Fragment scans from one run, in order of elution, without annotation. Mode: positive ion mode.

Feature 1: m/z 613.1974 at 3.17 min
strong (>30%): 177.033 231.044 235.020 355.073 484.116
medium (5-30%): 130.050 131.046 155.082 179.050 181.059 185.038 199.074 209.006 231.066 232.046 265.033 288.065 409.086 485.118 486.114 538.123 595.145

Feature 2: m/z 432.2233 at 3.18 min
strong (>30%): 121.076 250.119
medium (5-30%): 186.102 187.087 232.108 233.091 250.158 251.120
weak (<5%): 84.047 104.049 252.124 266.110

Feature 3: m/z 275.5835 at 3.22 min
strong (>30%): 176.983 194.993 203.000
medium (5-30%): 116.967 132.995 143.057 146.993 158.967 158.977 160.951 174.995 177.009 177.990 180.978 199.999 203.023 205.016 216.027 230.140 233.047 236.036 238.053

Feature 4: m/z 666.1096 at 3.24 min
strong (>30%): 317.010 361.000 380.027 605.059
medium (5-30%): 211.986 214.001 230.980 231.037 233.973 236.009 257.998 258.967 266.132 273.968 274.014 288.068 289.034 299.009 378.006 538.709 561.050 561.099

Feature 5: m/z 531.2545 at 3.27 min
strong (>30%): 266.113
medium (5-30%): 130.049 137.070 175.088 203.080 248.102 249.090 266.145 267.119
weak (<5%): 84.045 92.050 121.056

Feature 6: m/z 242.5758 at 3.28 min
strong (>30%): 91.055 110.061 113.021 122.087 130.946 136.075 137.061 141.067 149.948 150.092 154.966 162.089 172.222 173.089 179.003 186.095 195.112 196.102 197.091 219.018 225.130 234.882

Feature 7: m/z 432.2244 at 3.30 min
strong (>30%): 121.076 250.119
medium (5-30%): 130.052 186.105 232.108 250.143 251.122
weak (<5%): 84.044 104.050 233.090 233.111

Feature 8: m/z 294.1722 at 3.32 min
strong (>30%): 230.140 258.134 276.144
medium (5-30%): 86.096 97.028 111.041 112.034 132.104 161.068 167.080 174.113 203.941 212.121 212.131 216.120 231.145 248.146 258.156 276.119 276.172
weak (<5%): 103.050 184.073

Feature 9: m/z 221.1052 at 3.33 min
strong (>30%): 118.941 130.064 153.957 157.077 175.088
medium (5-30%): 119.051 131.060 131.069 132.047 133.005 136.947 146.956 149.023 149.083 157.999 158.065 160.969 163.042 177.993 178.121 179.021 200.077

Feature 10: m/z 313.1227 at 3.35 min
strong (>30%): 84.043 130.048 184.061 250.069
medium (5-30%): 120.050 133.952 147.131 155.035 169.084 184.954 203.930 207.985 221.905 223.001 224.091 250.092 251.078 255.943 275.933 276.870 296.077 296.108

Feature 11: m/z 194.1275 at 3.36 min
strong (>30%): 135.046
medium (5-30%): 78.057 78.996 79.059 105.068 107.049 119.089 122.048 133.042 135.968 136.050 138.066 150.085 153.929 175.046 176.074

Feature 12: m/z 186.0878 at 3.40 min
strong (>30%): 112.075 140.070
medium (5-30%): 76.934 80.944 84.083 87.062 114.108 116.980 117.881 117.979 121.070 131.973 134.963 134.988 135.052 135.970 141.089 141.954 150.967 155.978 176.983 184.145

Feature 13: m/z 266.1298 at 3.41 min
strong (>30%): 84.044 92.049 120.042 137.071 175.085 203.082
medium (5-30%): 85.044 93.055 104.051 109.079 110.078 121.052 130.060 130.068 131.060 137.100 138.075 147.090 176.993 202.100 248.096 249.092

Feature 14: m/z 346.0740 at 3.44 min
strong (>30%): 152.059
medium (5-30%): 110.030 135.033 153.042
weak (<5%): 98.030 116.995 134.053 136.061 144.061 152.085 173.982 176.983 188.002 197.913 208.902 258.083 273.138 282.875 307.944 309.076 309.114 311.897

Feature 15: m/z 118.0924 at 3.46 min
strong (>30%): 96.035 118.095
medium (5-30%): 95.967 96.048 107.061

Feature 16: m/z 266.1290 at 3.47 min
strong (>30%): 84.044 120.044 136.090 137.072 137.082 146.968 175.088 176.984 176.992 203.078
medium (5-30%): 92.049 109.035 130.051 158.078 174.075 176.092 193.116 197.093 205.051 208.067 219.109 228.079

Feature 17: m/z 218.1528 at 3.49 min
strong (>30%): 85.026 114.986 132.977 138.055 148.990 176.984 177.976
medium (5-30%): 85.040 86.953 88.968 90.947 97.064 110.023 125.005 130.980 133.947 134.976 136.960 147.980 164.983 185.999 194.994

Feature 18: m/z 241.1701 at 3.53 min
strong (>30%): 84.046 90.944 113.967 114.024 116.967 121.094 127.086 131.985 141.956 148.962 151.056 159.973 163.054 165.018 177.993 181.010 185.995 190.965 198.104 211.929 215.025 217.007

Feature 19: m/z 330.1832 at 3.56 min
strong (>30%): 184.992 233.112
medium (5-30%): 76.016 102.058 124.077 127.949 186.935 200.012 204.081 207.085 207.934 231.002 231.039 232.008 233.234 237.938 256.946 261.164 270.961 272.882 279.881 311.092

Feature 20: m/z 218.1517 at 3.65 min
strong (>30%): 85.028 130.976 132.994 135.945 148.984 158.971 176.986 194.993
medium (5-30%): 84.955 85.037 86.028 88.969 100.971 101.967 113.962 136.951 149.998 165.988 175.042 177.003 189.161 192.001

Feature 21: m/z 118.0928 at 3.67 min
strong (>30%): 90.611 101.293 103.072 110.017 114.395

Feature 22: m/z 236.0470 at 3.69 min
strong (>30%): 117.954 117.960 124.999 135.967 153.002 153.957 176.983
medium (5-30%): 89.964 115.007 116.964 118.029 125.010 132.982 136.047 151.007 158.974 174.985 175.019 179.994 190.999 211.918 221.080

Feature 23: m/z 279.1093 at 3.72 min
strong (>30%): 136.953 149.024 153.955 176.985 179.000 202.999 219.057
medium (5-30%): 108.960 118.942 121.028 132.995 135.943 146.969 158.972 194.990 194.996 196.006 197.021 201.043 205.015 236.031 238.052

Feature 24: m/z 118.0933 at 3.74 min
strong (>30%): 83.885 91.050 107.037

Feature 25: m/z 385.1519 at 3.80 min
strong (>30%): 134.027 136.060
medium (5-30%): 88.020 134.039 250.072 250.094
weak (<5%): 89.037 135.033 161.064 226.895 237.881 242.939 250.113 342.883 344.899

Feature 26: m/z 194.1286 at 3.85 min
strong (>30%): 136.062 136.073
medium (5-30%): 88.022 94.041 107.049 119.035 135.044 135.055 137.065 138.061 148.066
weak (<5%): 90.039 95.050 108.048 134.072 148.892

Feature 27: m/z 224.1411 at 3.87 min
strong (>30%): 91.056 93.070 121.066 165.057
medium (5-30%): 78.044 79.055 84.043 90.941 91.065 94.099 95.047 96.042 103.057 106.062 108.962 119.049 125.035 163.036 163.966 166.060 170.065 183.077

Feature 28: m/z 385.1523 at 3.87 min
strong (>30%): 134.028 136.061
medium (5-30%): 88.023 134.049 137.064 250.072
weak (<5%): 126.981 135.033

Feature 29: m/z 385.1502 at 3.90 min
strong (>30%): 88.021 134.027 136.060 250.073
medium (5-30%): 88.030 120.008 135.031 136.080 137.059 254.950 348.851
weak (<5%): 99.045 137.043 203.939 204.070 229.005 238.004 248.007 270.951 312.953 341.983 383.207

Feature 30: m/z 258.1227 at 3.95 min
strong (>30%): 112.049
medium (5-30%): 85.106 95.019 118.941 128.066 132.993 138.994 141.955 143.101 152.966 159.969 176.981 176.990 177.044 177.990 181.100 188.996 199.071 199.170 201.128 203.026 215.061
